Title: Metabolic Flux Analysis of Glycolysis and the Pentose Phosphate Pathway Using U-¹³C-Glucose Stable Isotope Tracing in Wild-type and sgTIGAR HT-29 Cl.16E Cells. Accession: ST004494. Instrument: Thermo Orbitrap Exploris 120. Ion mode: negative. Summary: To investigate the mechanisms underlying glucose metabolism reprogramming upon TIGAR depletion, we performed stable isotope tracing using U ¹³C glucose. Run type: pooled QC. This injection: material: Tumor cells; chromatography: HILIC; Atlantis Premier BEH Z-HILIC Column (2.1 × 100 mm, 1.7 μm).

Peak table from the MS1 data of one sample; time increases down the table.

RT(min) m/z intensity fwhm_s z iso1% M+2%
4.56 667.103 3.7e4 2 - - -
4.56 585.099 3.5e4 2 - - -
4.56 607.081 3.4e4 2 - - -
4.57 487.178 1.1e5 3 1 16 -
4.57 428.064 8.4e4 3 - - -
4.57 428.215 8.2e4 4 1 22 -
4.57 510.067 7.5e4 3 - - -
4.57 570.088 6.6e4 3 - - -
4.57 686.023 5.7e4 3 - - -
4.57 768.026 5.4e4 3 - - -
4.57 498.055 5.0e4 2 - - -
4.57 580.059 4.9e4 2 - - -
4.57 662.062 4.7e4 2 - - -
4.57 488.085 4.1e4 3 - - -
4.57 850.028 4.0e4 2 - - -
4.57 749.105 3.9e4 2 - - -
4.57 604.020 3.7e4 2 - - -
4.57 937.072 3.4e4 2 - - -
4.57 773.066 3.1e4 3 - - -
4.57 406.082 2.8e4 2 - - -
4.58 592.070 8.5e4 3 1 16 -
4.58 918.017 7.6e4 5 - - -
4.58 840.058 7.2e4 3 - - -
4.58 652.091 7.1e4 3 - - -
4.58 734.094 7.0e4 3 - - -
4.58 758.055 6.8e4 3 - - -
4.58 674.072 5.2e4 3 - - -
4.58 698.034 5.2e4 3 - - -
4.58 862.041 4.6e4 3 - - -
4.58 676.052 3.3e4 2 - - -
4.58 816.096 3.2e4 2 - - -
4.58 944.046 3.2e4 2 - - -
4.58 413.053 2.7e5 4 1 13 -
4.58 495.056 2.0e5 4 1 16 -
4.58 637.080 1.3e5 4 1 17 -
4.58 555.077 1.3e5 4 1 18 -
4.58 836.013 1.1e5 5 - - -
4.58 473.075 9.8e4 4 1 16 -
4.58 391.071 8.0e4 3 1 12 -
4.58 641.125 6.0e4 2 - - -
